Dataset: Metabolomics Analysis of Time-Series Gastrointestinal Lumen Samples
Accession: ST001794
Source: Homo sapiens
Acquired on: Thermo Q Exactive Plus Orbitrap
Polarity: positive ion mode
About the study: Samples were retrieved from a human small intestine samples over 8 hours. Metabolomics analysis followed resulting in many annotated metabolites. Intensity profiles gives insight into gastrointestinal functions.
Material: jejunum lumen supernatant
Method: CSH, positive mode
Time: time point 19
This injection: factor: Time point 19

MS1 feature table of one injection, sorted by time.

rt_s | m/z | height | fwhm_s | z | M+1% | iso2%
304 | 180.1602 | 1.3e5 | 5 | - | - | -
304 | 449.1557 | 1.0e5 | 4 | - | - | -
304 | 166.0981 | 8.2e4 | 3 | - | - | -
304 | 210.0592 | 1.2e5 | 8 | - | - | -
304 | 230.1413 | 8.3e4 | 14 | - | - | -
305 | 196.2192 | 1.0e5 | 4 | - | - | -
306 | 449.3391 | 2.2e5 | 2 | - | - | -
306 | 867.5218 | 1.2e5 | 6 | - | - | -
307 | 865.5219 | 1.4e5 | 3 | - | - | -
307 | 758.5728 | 1.2e5 | 3 | - | - | -
307 | 896.5447 | 1.0e5 | 5 | - | - | -
308 | 774.5719 | 3.3e5 | 3 | - | - | -
308 | 770.5598 | 2.5e5 | 4 | 2 | 86 | -
308 | 837.0458 | 1.6e5 | 4 | 2 | 69 | -
308 | 797.5340 | 4.7e5 | 6 | - | - | -
308 | 179.6508 | 3.4e5 | 4 | - | - | -
308 | 1524.1463 | 3.0e5 | 3 | 1 | 82 | -
308 | 184.8903 | 3.0e5 | 4 | - | - | -
308 | 717.9373 | 2.9e5 | 2 | - | - | -
308 | 1456.6608 | 2.6e5 | 2 | - | - | -
308 | 804.5525 | 2.5e5 | 6 | 2 | 65 | -
308 | 838.5486 | 2.3e5 | 4 | 2 | 56 | -
308 | 1011.5267 | 2.0e5 | 4 | - | - | -
308 | 1199.8502 | 1.7e5 | 2 | 2 | 110 | -
308 | 871.5386 | 1.5e5 | 3 | 1 | 88 | -
308 | 185.1415 | 1.3e5 | 4 | - | - | -
308 | 833.5330 | 1.3e5 | 4 | - | - | -
308 | 718.9546 | 1.2e5 | 3 | - | - | -
308 | 161.9044 | 1.2e5 | 2 | - | - | -
309 | 214.1062 | 4.4e5 | 7 | - | - | -
309 | 876.5544 | 3.7e5 | 5 | - | - | -
309 | 768.5552 | 3.4e5 | 4 | 2 | 73 | -
309 | 841.5575 | 3.0e5 | 4 | 2 | 119 | -
309 | 1126.8476 | 2.7e5 | 2 | 2 | 118 | -
309 | 1165.8570 | 2.3e5 | 3 | 2 | 91 | -
309 | 717.2525 | 2.2e5 | 4 | - | - | -
309 | 736.5662 | 2.2e5 | 2 | 2 | 91 | -
309 | 801.5460 | 1.9e5 | 6 | - | - | -
309 | 184.8955 | 1.8e5 | 4 | - | - | -
309 | 729.0848 | 1.6e5 | 3 | - | - | -
309 | 125.0003 | 1.5e5 | 2 | - | - | -
309 | 876.0525 | 2.1e5 | 5 | - | - | -
309 | 1161.3443 | 2.0e5 | 3 | 2 | 73 | -
309 | 866.5230 | 1.3e5 | 4 | - | - | -
310 | 756.5525 | 4.3e5 | 5 | 1 | 36 | -
310 | 802.5499 | 3.5e5 | 5 | 2 | 62 | -
310 | 775.6463 | 3.4e5 | 4 | 1 | 52 | -
310 | 943.5397 | 2.9e5 | 7 | 1 | 47 | -
310 | 798.5369 | 2.6e5 | 5 | - | - | -
310 | 799.5344 | 2.5e5 | 5 | - | - | -
310 | 869.5335 | 1.9e5 | 4 | - | - | -
310 | 623.3886 | 1.7e5 | 2 | - | - | -
310 | 842.5604 | 1.5e5 | 4 | - | - | -
310 | 824.5532 | 1.3e5 | 4 | - | - | -
310 | 775.0753 | 1.1e5 | 3 | - | - | -
310 | 836.5426 | 2.7e5 | 5 | - | - | -
311 | 449.3393 | 3.4e5 | 4 | 1 | 31 | -
311 | 870.5359 | 1.9e5 | 4 | 2 | 75 | -
311 | 196.1599 | 1.7e5 | 28 | - | - | -
311 | 933.5104 | 1.4e5 | 2 | - | - | -
311 | 260.1524 | 8.9e4 | 4 | - | - | -
312 | 214.1505 | 4.6e5 | 3 | - | - | -
312 | 159.0271 | 9.8e4 | 3 | - | - | -
312 | 196.1217 | 8.9e4 | 7 | - | - | -
312 | 140.9979 | 9.5e4 | 9 | - | - | -
312 | 233.1237 | 8.7e4 | 5 | - | - | -
312 | 151.0971 | 1.9e5 | 38 | - | - | -
312 | 196.1809 | 1.8e5 | 13 | - | - | -
313 | 196.2196 | 9.7e4 | 3 | - | - | -
313 | 214.0713 | 3.2e5 | 4 | - | - | -
314 | 228.2336 | 8.3e4 | 4 | - | - | -
314 | 196.1799 | 1.6e5 | 7 | - | - | -
314 | 673.5452 | 1.1e5 | 4 | 1 | 63 | -
315 | 694.4995 | 2.5e5 | 4 | 1 | 43 | -
315 | 708.5143 | 2.2e5 | 3 | 1 | 51 | -
315 | 652.4517 | 2.2e5 | 3 | 1 | 47 | -
315 | 586.4408 | 1.8e5 | 4 | 1 | 45 | -
315 | 607.3935 | 1.6e5 | 3 | 1 | 56 | -
315 | 214.1133 | 1.6e5 | 20 | - | - | -
315 | 631.4991 | 1.2e5 | 3 | - | - | -
315 | 687.5613 | 1.1e5 | 5 | - | - | -
315 | 629.3755 | 1.0e5 | 3 | - | - | -
315 | 624.4204 | 8.8e4 | 2 | - | - | -
315 | 217.0985 | 8.6e4 | 5 | - | - | -
315 | 142.0043 | 3.5e5 | 6 | - | - | -
315 | 492.8864 | 1.0e5 | 3 | - | - | -
315 | 509.5060 | 1.0e5 | 2 | - | - | -
316 | 275.2786 | 8.4e4 | 10 | - | - | -
316 | 230.1413 | 8.1e4 | 22 | - | - | -
317 | 196.1809 | 1.7e5 | 12 | - | - | -
317 | 211.1944 | 1.2e5 | 2 | - | - | -
317 | 186.2225 | 1.2e5 | 4 | - | - | -
317 | 130.1618 | 1.2e5 | 11 | - | - | -
317 | 339.3465 | 8.7e4 | 8 | - | - | -
317 | 412.8548 | 8.5e4 | 14 | - | - | -
317 | 640.5902 | 8.4e4 | 2 | - | - | -
318 | 214.1448 | 4.8e5 | 5 | - | - | -
318 | 569.3834 | 1.6e5 | 3 | 1 | 28 | -
318 | 592.4598 | 8.8e4 | 4 | - | - | -
318 | 540.8915 | 2.6e5 | 19 | - | - | -
318 | 198.1786 | 1.9e5 | 3 | - | - | -
318 | 422.8836 | 1.2e5 | 8 | - | - | -
318 | 480.8425 | 8.2e4 | 3 | - | - | -
319 | 547.4014 | 1.3e5 | 3 | - | - | -
319 | 239.1496 | 9.2e4 | 8 | - | - | -
319 | 196.1622 | 1.5e5 | 21 | - | - | -
319 | 432.2401 | 9.3e4 | 6 | - | - | -
319 | 243.2441 | 8.3e4 | 8 | - | - | -
319 | 592.8339 | 8.2e4 | 3 | - | - | -
320 | 214.0641 | 1.8e5 | 8 | - | - | -
320 | 218.9207 | 1.7e5 | 18 | - | - | -
320 | 424.8983 | 2.2e5 | 19 | - | - | -
320 | 346.8822 | 1.6e5 | 12 | - | - | -
320 | 598.8504 | 1.6e5 | 11 | - | - | -
320 | 676.8666 | 1.1e5 | 5 | - | - | -
320 | 352.2472 | 9.7e4 | 5 | - | - | -
320 | 805.5532 | 9.0e4 | 3 | - | - | -
321 | 140.9979 | 9.1e4 | 6 | - | - | -
322 | 160.0150 | 1.0e5 | 4 | - | - | -
322 | 602.8617 | 9.5e4 | 6 | - | - | -
322 | 198.2372 | 9.2e4 | 5 | - | - | -
322 | 472.9041 | 3.0e5 | 19 | - | - | -
322 | 546.4879 | 1.1e5 | 2 | - | - | -
322 | 227.2076 | 9.1e4 | 6 | - | - | -
323 | 302.1416 | 1.1e5 | 5 | - | - | -
323 | 234.1159 | 8.2e4 | 4 | - | - | -
323 | 252.0468 | 2.3e5 | 15 | - | - | -
323 | 157.0841 | 8.2e4 | 11 | - | - | -
323 | 159.0273 | 1.3e5 | 17 | - | - | -
323 | 237.0770 | 1.1e5 | 11 | - | - | -
323 | 626.3511 | 1.1e5 | 6 | - | - | -
323 | 354.8960 | 1.1e5 | 8 | - | - | -
324 | 488.8744 | 2.1e5 | 17 | - | - | -
324 | 128.9540 | 1.4e5 | 4 | - | - | -
324 | 294.2441 | 1.1e5 | 6 | - | - | -
324 | 383.3650 | 1.0e5 | 3 | - | - | -
324 | 478.8455 | 9.1e4 | 9 | - | - | -
324 | 803.5470 | 4.3e5 | 16 | - | - | -
324 | 278.8944 | 1.9e5 | 18 | - | - | -
324 | 196.1803 | 1.8e5 | 9 | - | - | -
324 | 534.8746 | 1.7e5 | 18 | - | - | -
324 | 173.0792 | 1.6e5 | 14 | - | - | -
324 | 414.8699 | 1.2e5 | 12 | - | - | -
324 | 304.2624 | 1.1e5 | 5 | - | - | -
324 | 360.3251 | 9.5e4 | 6 | - | - | -
324 | 469.3306 | 9.4e4 | 8 | - | - | -
325 | 352.8991 | 3.2e5 | 18 | - | - | -
325 | 466.8870 | 2.0e5 | 19 | - | - | -
325 | 214.9534 | 1.1e5 | 3 | - | - | -
325 | 213.2329 | 9.7e4 | 2 | - | - | -
325 | 239.2257 | 1.7e5 | 18 | - | - | -
326 | 420.8866 | 3.6e5 | 19 | - | - | -
326 | 430.2452 | 2.6e5 | 17 | - | - | -
326 | 318.2418 | 2.2e5 | 18 | - | - | -
326 | 608.8793 | 1.8e5 | 19 | - | - | -
326 | 232.1150 | 1.1e5 | 63 | - | - | -
326 | 462.8751 | 9.7e4 | 2 | - | - | -
326 | 218.1523 | 9.0e4 | 6 | - | - | -
326 | 378.2994 | 8.2e4 | 5 | - | - | -
326 | 302.3068 | 8.1e4 | 5 | - | - | -
326 | 214.0358 | 4.8e5 | 7 | - | - | -
326 | 320.2574 | 3.7e5 | 19 | - | - | -
326 | 356.9108 | 3.0e5 | 19 | - | - | -
326 | 225.2101 | 2.6e5 | 18 | - | - | -
326 | 336.2522 | 1.9e5 | 19 | - | - | -
326 | 258.1508 | 1.8e5 | 19 | - | - | -
326 | 456.8581 | 1.3e5 | 2 | - | - | -
326 | 410.8578 | 1.2e5 | 12 | - | - | -
326 | 140.0688 | 1.1e5 | 6 | - | - | -
326 | 140.9977 | 1.1e5 | 6 | - | - | -
326 | 449.1558 | 1.0e5 | 4 | - | - | -
326 | 197.1682 | 1.0e5 | 26 | - | - | -
326 | 280.8914 | 9.0e4 | 8 | - | - | -
327 | 125.1078 | 3.9e5 | 179 | - | - | -
327 | 196.1187 | 1.2e5 | 6 | - | - | -
327 | 284.9114 | 1.1e5 | 3 | - | - | -
327 | 634.8226 | 8.7e4 | 5 | - | - | -
327 | 220.9352 | 2.6e5 | 21 | - | - | -
327 | 214.1164 | 1.4e5 | 10 | - | - | -
327 | 141.1392 | 1.3e5 | 3 | - | - | -
327 | 524.8457 | 1.2e5 | 11 | - | - | -
328 | 294.9401 | 2.6e5 | 20 | - | - | -
328 | 490.8717 | 8.1e4 | 5 | - | - | -
328 | 158.9647 | 2.6e5 | 19 | - | - | -
328 | 217.1056 | 1.8e5 | 15 | - | - | -
328 | 398.8991 | 1.5e5 | 18 | - | - | -
328 | 556.8624 | 1.3e5 | 3 | - | - | -
328 | 243.9426 | 1.2e5 | 4 | - | - | -
328 | 334.2368 | 1.1e5 | 4 | - | - | -
328 | 198.9575 | 1.0e5 | 4 | - | - | -
329 | 415.2741 | 2.5e5 | 21 | - | - | -
329 | 214.0674 | 2.0e5 | 11 | - | - | -
329 | 498.9034 | 1.5e5 | 2 | - | - | -
329 | 530.8625 | 1.2e5 | 11 | - | - | -
329 | 692.8377 | 8.5e4 | 3 | - | - | -
329 | 199.1814 | 8.7e4 | 18 | - | - | -
329 | 231.1308 | 8.2e4 | 3 | - | - | -
329 | 198.1967 | 1.4e5 | 4 | - | - | -
329 | 143.1548 | 9.6e4 | 4 | - | - | -
330 | 548.4695 | 9.6e4 | 11 | - | - | -
330 | 196.2209 | 1.1e5 | 14 | - | - | -
331 | 449.3393 | 2.5e5 | 7 | 1 | 41 | -
331 | 931.4911 | 2.1e5 | 8 | 1 | 44 | -
331 | 214.1062 | 4.4e5 | 33 | - | - | -
331 | 438.3502 | 3.9e5 | 9 | - | - | -
331 | 301.1956 | 2.4e5 | 41 | - | - | -
331 | 341.3177 | 2.3e5 | 10 | - | - | -
331 | 268.2281 | 1.1e5 | 5 | - | - | -
332 | 343.3333 | 3.6e5 | 8 | - | - | -
332 | 797.5220 | 2.0e5 | 6 | - | - | -
332 | 450.3596 | 2.0e5 | 8 | 1 | 22 | -
332 | 260.1523 | 1.2e5 | 2 | - | - | -
332 | 291.2442 | 1.2e5 | 2 | - | - | -
332 | 925.4743 | 9.2e4 | 1 | - | - | -
332 | 156.1390 | 8.8e4 | 6 | - | - | -
332 | 196.1567 | 8.3e4 | 13 | - | - | -
332 | 214.0363 | 5.2e5 | 4 | - | - | -
332 | 795.5865 | 2.7e5 | 3 | - | - | -
332 | 1216.2747 | 1.2e5 | 3 | - | - | -
332 | 857.4855 | 1.2e5 | 5 | - | - | -
332 | 385.3808 | 1.2e5 | 4 | - | - | -
332 | 1183.2823 | 1.2e5 | 4 | - | - | -
332 | 310.2390 | 1.2e5 | 6 | - | - | -
332 | 375.3232 | 1.1e5 | 4 | - | - | -
332 | 172.1339 | 1.0e5 | 6 | - | - | -
332 | 312.2548 | 9.9e4 | 5 | - | - | -
333 | 824.6410 | 1.8e5 | 3 | 1 | 30 | -
333 | 1568.0401 | 2.0e5 | 4 | 1 | 105 | 67
333 | 1181.7791 | 1.8e5 | 4 | 2 | 128 | -
333 | 297.2914 | 1.8e5 | 4 | - | - | -
333 | 1519.1186 | 1.5e5 | 3 | 1 | 147 | -
333 | 357.3125 | 1.4e5 | 5 | - | - | -
333 | 1192.8073 | 1.2e5 | 2 | - | - | -
333 | 1220.8363 | 1.2e5 | 2 | - | - | -
333 | 145.1325 | 8.9e4 | 4 | - | - | -
334 | 300.1459 | 4.5e5 | 53 | - | - | -
334 | 214.1512 | 4.0e5 | 9 | - | - | -
334 | 734.5727 | 3.8e5 | 4 | 1 | 44 | -
334 | 200.0746 | 3.1e5 | 88 | - | - | -
334 | 144.8815 | 2.8e5 | 4 | - | - | -
334 | 359.3283 | 2.6e5 | 6 | - | - | -
334 | 192.1393 | 2.4e5 | 33 | - | - | -
334 | 187.0583 | 2.3e5 | 52 | - | - | -
334 | 465.3787 | 2.3e5 | 9 | 1 | 20 | -
334 | 494.4131 | 2.1e5 | 8 | - | - | -
334 | 350.2555 | 2.1e5 | 10 | - | - | -
334 | 153.1392 | 2.1e5 | 51 | - | - | -
334 | 298.2753 | 2.0e5 | 6 | - | - | -
334 | 1546.0567 | 2.0e5 | 4 | 1 | 131 | 66
334 | 144.8851 | 1.9e5 | 3 | - | - | -
334 | 214.1129 | 1.9e5 | 6 | - | - | -
334 | 789.5031 | 1.7e5 | 4 | 1 | 66 | -
334 | 192.1463 | 1.5e5 | 3 | - | - | -
334 | 397.3804 | 1.2e5 | 6 | - | - | -
334 | 170.1181 | 1.2e5 | 4 | - | - | -
334 | 246.2440 | 1.1e5 | 3 | - | - | -
334 | 460.2712 | 1.1e5 | 7 | - | - | -
334 | 519.4535 | 1.1e5 | 2 | - | - | -
334 | 863.5039 | 4.4e5 | 7 | 1 | 55 | -
334 | 475.4164 | 4.2e5 | 3 | 1 | 33 | -
334 | 279.1602 | 2.5e5 | 26 | - | - | -
334 | 241.1745 | 2.4e5 | 15 | - | - | -
334 | 151.0971 | 2.1e5 | 32 | - | - | -
334 | 327.2908 | 2.0e5 | 3 | - | - | -
334 | 214.1198 | 1.4e5 | 4 | - | - | -
334 | 192.3922 | 8.6e4 | 4 | - | - | -
334 | 576.5373 | 3.1e5 | 2 | 1 | 21 | -
334 | 1264.9008 | 2.6e5 | 2 | 1 | 68 | -
334 | 1221.8359 | 2.2e5 | 3 | - | - | -
334 | 562.5218 | 2.1e5 | 4 | 1 | 21 | -
334 | 294.2441 | 1.8e5 | 6 | - | - | -
334 | 196.1809 | 1.8e5 | 9 | - | - | -
334 | 383.3648 | 1.8e5 | 3 | - | - | -
334 | 419.3534 | 1.6e5 | 2 | - | - | -
334 | 366.3745 | 1.5e5 | 4 | - | - | -
334 | 228.1970 | 1.0e5 | 9 | - | - | -
334 | 140.9980 | 9.9e4 | 9 | - | - | -
335 | 760.5882 | 4.8e5 | 5 | 1 | 59 | 9
335 | 315.2114 | 1.5e5 | 14 | - | - | -
335 | 999.4789 | 1.2e5 | 5 | - | - | -
335 | 214.0747 | 5.0e5 | 95 | - | - | -
335 | 159.0272 | 1.5e5 | 27 | - | - | -
335 | 853.4746 | 1.4e5 | 4 | - | - | -
336 | 1199.7790 | 4.6e5 | 4 | 1 | 76 | 45
336 | 416.3750 | 1.2e5 | 10 | - | - | -
336 | 399.3959 | 8.3e4 | 11 | - | - | -
336 | 436.3291 | 1.7e5 | 5 | - | - | -
336 | 130.1617 | 1.2e5 | 5 | - | - | -
336 | 196.1191 | 1.1e5 | 6 | - | - | -
336 | 157.9910 | 8.8e4 | 15 | - | - | -
337 | 1215.7541 | 2.6e5 | 3 | 1 | 80 | 55
337 | 513.3724 | 2.1e5 | 3 | - | - | -
337 | 497.3984 | 3.3e5 | 4 | 1 | 34 | -
337 | 449.3392 | 2.3e5 | 8 | - | - | -
337 | 422.3283 | 1.7e5 | 9 | - | - | -
339 | 432.2400 | 9.4e4 | 2 | - | - | -
339 | 214.0645 | 8.6e4 | 6 | - | - | -
339 | 214.0559 | 8.4e4 | 4 | - | - | -
340 | 522.5995 | 2.7e5 | 5 | 1 | 42 | -
340 | 566.4824 | 1.5e5 | 3 | - | - | -
340 | 178.1345 | 1.0e5 | 9 | - | - | -
340 | 676.8669 | 9.2e4 | 3 | - | - | -
340 | 561.4509 | 8.7e4 | 3 | - | - | -
340 | 414.8700 | 1.6e5 | 18 | - | - | -
341 | 214.9569 | 1.7e5 | 2 | - | - | -
341 | 199.1816 | 9.7e4 | 20 | - | - | -
341 | 233.1228 | 8.7e4 | 7 | - | - | -
342 | 520.5106 | 1.4e5 | 3 | - | - | -
342 | 243.9426 | 1.2e5 | 5 | - | - | -
342 | 650.5735 | 9.5e4 | 4 | - | - | -
342 | 538.5215 | 3.6e5 | 5 | 1 | 35 | -
342 | 563.4693 | 2.2e5 | 4 | 1 | 19 | -
342 | 608.5271 | 1.1e5 | 3 | - | - | -
343 | 214.0360 | 5.1e5 | 6 | - | - | -
343 | 246.2441 | 9.0e4 | 4 | - | - | -
344 | 198.1966 | 1.4e5 | 17 | - | - | -
344 | 354.8959 | 1.3e5 | 6 | - | - | -
344 | 220.9352 | 2.8e5 | 26 | - | - | -
344 | 196.1191 | 1.1e5 | 4 | - | - | -
344 | 170.0277 | 1.0e5 | 15 | - | - | -
344 | 480.8423 | 8.6e4 | 3 | - | - | -
344 | 449.1557 | 8.3e4 | 11 | - | - | -
345 | 186.2225 | 1.3e5 | 10 | - | - | -
345 | 469.3307 | 1.0e5 | 10 | - | - | -
345 | 142.0044 | 3.6e5 | 30 | - | - | -
345 | 424.8982 | 2.1e5 | 25 | - | - | -
345 | 524.8457 | 1.4e5 | 18 | - | - | -
346 | 252.0468 | 2.2e5 | 20 | - | - | -
346 | 304.2623 | 1.2e5 | 9 | - | - | -
346 | 140.0687 | 1.1e5 | 4 | - | - | -
346 | 209.2020 | 9.3e4 | 7 | - | - | -
346 | 352.2472 | 8.8e4 | 4 | - | - | -
346 | 356.9108 | 3.2e5 | 26 | - | - | -
346 | 173.0792 | 1.9e5 | 21 | - | - | -
346 | 196.2201 | 1.1e5 | 11 | - | - | -
346 | 140.9979 | 1.0e5 | 10 | - | - | -
347 | 196.1808 | 1.8e5 | 16 | - | - | -
347 | 602.8621 | 1.1e5 | 11 | - | - | -
347 | 346.8822 | 1.7e5 | 23 | - | - | -
347 | 462.8753 | 9.1e4 | 3 | - | - | -
347 | 592.8336 | 8.5e4 | 10 | - | - | -
347 | 360.3252 | 8.2e4 | 5 | - | - | -
348 | 803.5471 | 4.0e5 | 22 | 1 | 54 | 11
348 | 430.2452 | 2.6e5 | 23 | - | - | -
348 | 283.2757 | 2.3e5 | 152 | - | - | -
348 | 278.8944 | 1.8e5 | 23 | - | - | -
348 | 410.8577 | 1.3e5 | 16 | - | - | -
348 | 227.2076 | 1.3e5 | 1 | - | - | -
348 | 456.8582 | 1.1e5 | 7 | - | - | -
348 | 587.4670 | 1.1e5 | 3 | 1 | 40 | -
349 | 214.0611 | 1.3e5 | 4 | - | - | -
349 | 745.6249 | 9.1e4 | 4 | 1 | 45 | -
349 | 214.0679 | 1.6e5 | 6 | - | - | -
349 | 214.9578 | 1.3e5 | 9 | - | - | -
350 | 352.8991 | 3.1e5 | 24 | - | - | -
350 | 258.0986 | 1.9e5 | 51 | - | - | -
350 | 258.1508 | 1.7e5 | 23 | - | - | -
350 | 196.1599 | 1.5e5 | 19 | - | - | -
350 | 210.0592 | 1.3e5 | 3 | - | - | -
350 | 164.1370 | 1.2e5 | 2 | - | - | -
350 | 492.8861 | 9.0e4 | 11 | - | - | -
351 | 214.1164 | 1.5e5 | 3 | - | - | -
351 | 198.2368 | 8.6e4 | 9 | - | - | -
351 | 675.4565 | 1.5e5 | 4 | 1 | 61 | -
351 | 964.7852 | 1.4e5 | 6 | - | - | -
351 | 556.8624 | 1.2e5 | 12 | - | - | -
351 | 140.9979 | 8.5e4 | 6 | - | - | -
351 | 547.3476 | 1.7e5 | 5 | 1 | 43 | -
351 | 140.1269 | 9.1e4 | 2 | - | - | -
352 | 692.4833 | 4.9e5 | 4 | 1 | 47 | -
352 | 218.9207 | 2.1e5 | 25 | - | - | -
352 | 297.2914 | 1.5e5 | 26 | - | - | -
352 | 977.6196 | 1.4e5 | 4 | 1 | 51 | -
352 | 720.5148 | 5.2e5 | 4 | 1 | 47 | -
352 | 776.5775 | 4.4e5 | 4 | 1 | 53 | -
352 | 936.7533 | 1.2e5 | 7 | - | - | -
353 | 603.3149 | 1.8e5 | 4 | 1 | 55 | -
353 | 211.1945 | 1.3e5 | 10 | - | - | -
353 | 366.3747 | 1.1e5 | 3 | - | - | -
353 | 195.1867 | 8.2e4 | 5 | - | - | -
353 | 122.0969 | 1.1e5 | 2 | - | - | -
353 | 234.1161 | 8.7e4 | 5 | - | - | -
353 | 152.9477 | 8.2e4 | 13 | - | - | -
354 | 214.1445 | 4.2e5 | 5 | - | - | -
354 | 320.2574 | 3.8e5 | 24 | - | - | -
354 | 540.8916 | 2.8e5 | 24 | - | - | -
354 | 969.7408 | 1.4e5 | 3 | 1 | 75 | -
354 | 183.1946 | 1.1e5 | 6 | - | - | -
354 | 284.9114 | 9.8e4 | 6 | - | - | -
354 | 342.8701 | 9.0e4 | 13 | - | - | -
354 | 198.1344 | 8.2e4 | 7 | - | - | -
355 | 294.9401 | 3.1e5 | 25 | - | - | -
355 | 941.7099 | 2.3e5 | 7 | 1 | 95 | -
355 | 488.8744 | 2.3e5 | 24 | - | - | -
355 | 534.8747 | 2.2e5 | 23 | - | - | -
355 | 466.8869 | 2.0e5 | 24 | - | - | -
355 | 598.8505 | 1.6e5 | 9 | - | - | -
355 | 198.1965 | 1.6e5 | 6 | - | - | -
355 | 668.6211 | 1.4e5 | 4 | 1 | 24 | -
355 | 128.9541 | 1.1e5 | 3 | - | - | -
